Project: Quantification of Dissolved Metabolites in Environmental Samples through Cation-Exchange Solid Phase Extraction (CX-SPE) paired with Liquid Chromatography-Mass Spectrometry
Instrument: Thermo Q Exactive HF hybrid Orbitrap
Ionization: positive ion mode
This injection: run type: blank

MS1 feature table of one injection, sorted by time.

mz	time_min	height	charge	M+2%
356.881	12.98	1.9e4	-	-
222.950	12.98	1.8e4	-	-
276.895	12.98	1.7e4	-	-
164.107	12.98	1.4e4	-	-
169.002	12.98	1.4e4	-	-
252.025	13.00	4.4e4	-	-
378.862	13.02	1.9e4	-	-
137.984	13.02	1.7e4	-	-
128.071	13.02	1.6e4	-	-
515.988	13.02	1.6e4	-	-
362.023	13.03	5.4e4	-	-
357.989	13.03	1.6e4	-	-
336.862	13.03	1.5e4	-	-
296.052	13.05	6.6e4	-	-
424.024	13.05	1.5e4	-	-
105.045	13.07	6.5e4	-	-
156.991	13.07	5.0e4	-	-
106.053	13.07	3.6e4	-	-
93.045	13.07	3.4e4	-	-
158.986	13.07	2.1e4	-	-
107.967	13.07	1.7e4	-	-
141.102	13.07	1.6e4	-	-
160.901	13.07	1.5e4	-	-
78.956	13.08	4.8e4	-	-
114.103	13.08	2.0e4	-	-
399.891	13.10	1.5e4	-	-
79.042	13.13	1.7e4	-	-
157.134	13.15	1.9e4	-	-
317.997	13.16	1.8e4	-	-
355.934	13.16	1.4e4	-	-
340.041	13.18	1.8e4	-	-
120.941	13.20	2.1e4	-	-
396.916	13.20	1.8e4	-	-
318.900	13.21	3.6e4	-	-
380.875	13.21	2.3e4	-	-
195.088	13.26	1.7e4	-	-
292.876	13.28	4.4e4	-	-
402.016	13.28	3.2e4	-	-
130.958	13.28	2.0e4	-	-
207.018	13.31	5.0e4	-	-
397.398	13.31	1.7e4	-	-
374.029	13.36	1.5e4	-	-
369.101	13.36	1.4e4	-	-
340.882	13.38	5.5e4	-	-
193.002	13.38	4.4e4	-	-
214.984	13.38	2.6e4	-	-
268.893	13.38	1.5e4	-	-
294.874	13.39	1.8e4	-	-
356.856	13.39	1.6e4	-	-
232.912	13.41	1.7e4	-	-
209.013	13.43	2.1e4	-	-
540.211	13.46	1.6e4	-	-
167.107	13.46	1.4e4	-	-
194.997	13.47	1.9e4	-	-
532.439	13.47	1.6e4	-	-
96.958	13.51	1.6e4	-	-
226.905	13.52	3.6e4	-	-
200.975	13.54	2.6e4	-	-
86.072	13.54	1.4e4	-	-
129.957	13.56	3.2e4	-	-
184.920	13.56	2.8e4	-	-
178.993	13.57	3.1e4	-	-
115.964	13.57	1.9e4	-	-
167.093	13.57	1.7e4	-	-
240.967	13.57	1.5e4	-	-
210.930	13.57	1.5e4	-	-
164.930	13.59	2.7e4	-	-
164.971	13.61	1.7e4	-	-
402.883	13.65	2.4e4	-	-
144.113	13.65	2.1e4	-	-
198.965	13.65	1.6e4	-	-
186.952	13.67	2.0e4	-	-
260.980	13.72	2.2e4	-	-
380.900	13.74	1.5e4	-	-
296.918	13.75	3.6e4	-	-
115.050	13.75	1.5e4	-	-
220.925	13.75	1.5e4	-	-
120.056	13.77	3.7e4	-	-
141.983	13.77	1.9e4	-	-
85.051	13.77	1.8e4	-	-
304.899	13.77	1.7e4	-	-
97.051	13.77	1.7e4	-	-
106.065	13.77	1.7e4	-	-
147.055	13.77	1.5e4	-	-
70.066	13.79	7.6e4	-	-
112.062	13.79	6.5e4	-	-
96.056	13.79	5.2e4	-	-
178.986	13.79	3.5e4	-	-
202.922	13.79	3.2e4	-	-
146.926	13.79	2.2e4	-	-
332.869	13.79	2.2e4	-	-
135.067	13.79	1.7e4	-	-
401.887	13.79	1.5e4	-	-
230.916	13.80	4.5e4	-	-
142.948	13.80	2.0e4	-	-
134.096	13.80	1.9e4	-	-
200.968	13.80	1.8e4	-	-
84.081	13.80	1.7e4	-	-
86.097	13.80	1.6e4	-	-
424.864	13.80	1.4e4	-	-
120.081	13.82	1.7e4	-	-
70.041	13.83	1.7e4	-	-
108.045	13.83	1.6e4	-	-
165.991	13.83	1.6e4	-	-
268.947	13.85	5.0e4	-	-
144.081	13.85	1.6e4	-	-
108.056	13.87	1.5e4	-	-
287.991	13.88	2.3e4	-	-
308.939	13.88	1.8e4	-	-
150.091	13.98	1.4e4	-	-
186.912	14.00	3.5e4	-	-
202.934	14.00	3.1e4	-	-
290.884	14.00	3.0e4	-	-
180.982	14.00	1.5e4	-	-
536.165	14.00	1.5e4	-	-
100.040	14.03	1.9e4	-	-
180.894	14.11	2.1e4	-	-
356.856	14.11	1.5e4	-	-
274.910	14.13	1.3e5	-	-
250.892	14.13	4.3e4	-	-
322.910	14.13	3.2e4	-	-
310.877	14.13	2.4e4	-	-
162.929	14.13	2.3e4	-	-
285.228	14.13	1.5e4	-	-
92.071	14.16	3.6e4	-	-
276.962	14.16	1.6e4	-	-
204.913	14.18	6.4e4	-	-
270.885	14.18	3.3e4	-	-
422.869	14.18	2.3e4	-	-
376.008	14.19	1.7e4	-	-
250.025	14.24	3.0e4	-	-
254.980	14.24	1.7e4	-	-
374.911	14.26	5.2e4	-	-
414.903	14.26	1.7e4	-	-
726.805	14.26	1.5e4	-	-
326.905	14.28	3.0e4	-	-
414.929	14.28	2.8e4	-	-
480.035	14.28	2.8e4	-	-
352.929	14.28	2.3e4	-	-
306.920	14.29	2.1e4	-	-
458.053	14.32	1.1e5	1	12
140.986	14.32	9.5e4	-	-
694.916	14.32	8.3e4	1	-
286.957	14.32	6.5e4	-	-
486.914	14.32	6.5e4	-	-
304.923	14.32	5.4e4	-	-
126.970	14.32	3.7e4	-	-
364.935	14.32	3.6e4	-	-
232.998	14.32	1.5e4	-	-
465.985	14.34	9.7e4	1	-
262.939	14.34	9.3e4	-	-
682.028	14.34	5.3e4	1	-
444.003	14.34	4.5e4	-	-
590.890	14.34	3.7e4	-	-
542.914	14.34	2.5e4	-	-
528.899	14.34	2.5e4	-	-
524.904	14.34	2.2e4	-	-
576.904	14.34	2.0e4	-	-
436.912	14.34	1.8e4	-	-
710.889	14.34	1.5e4	-	-
492.922	14.36	5.7e4	1	-
309.973	14.36	5.1e4	-	-
554.923	14.36	3.2e4	-	-
461.029	14.36	2.7e4	-	-
578.001	14.36	1.8e4	-	-
677.072	14.36	1.7e4	-	-
220.027	14.36	1.4e4	-	-
366.914	14.37	1.2e5	-	-
284.920	14.37	4.4e4	-	-
324.913	14.37	2.0e4	-	-
344.932	14.37	2.0e4	-	-
237.054	14.37	1.8e4	-	-
514.904	14.37	1.6e4	-	-
612.872	14.44	2.1e4	-	-
216.096	14.44	1.8e4	-	-
382.888	14.45	1.8e4	-	-
388.895	14.52	4.4e4	-	-
358.942	14.52	4.3e4	-	-
380.923	14.52	3.8e4	-	-
292.036	14.52	1.8e4	-	-
127.050	14.52	1.4e4	-	-
250.892	14.55	1.9e4	-	-
224.100	14.55	1.9e4	-	-
300.885	14.55	1.6e4	-	-
362.023	14.58	1.5e4	-	-
230.916	14.60	1.9e4	-	-
202.922	14.60	1.6e4	-	-
302.905	14.63	2.2e4	-	-
322.910	14.63	2.1e4	-	-
134.967	14.65	1.0e5	-	-
196.941	14.65	8.4e4	-	-
262.913	14.65	4.9e4	-	-
268.926	14.65	3.7e4	-	-
388.875	14.65	2.5e4	-	-
290.908	14.65	2.3e4	-	-
172.922	14.65	2.2e4	-	-
338.872	14.65	2.1e4	-	-
368.036	14.65	2.1e4	-	-
410.857	14.65	1.5e4	-	-
82.945	14.65	1.5e4	-	-
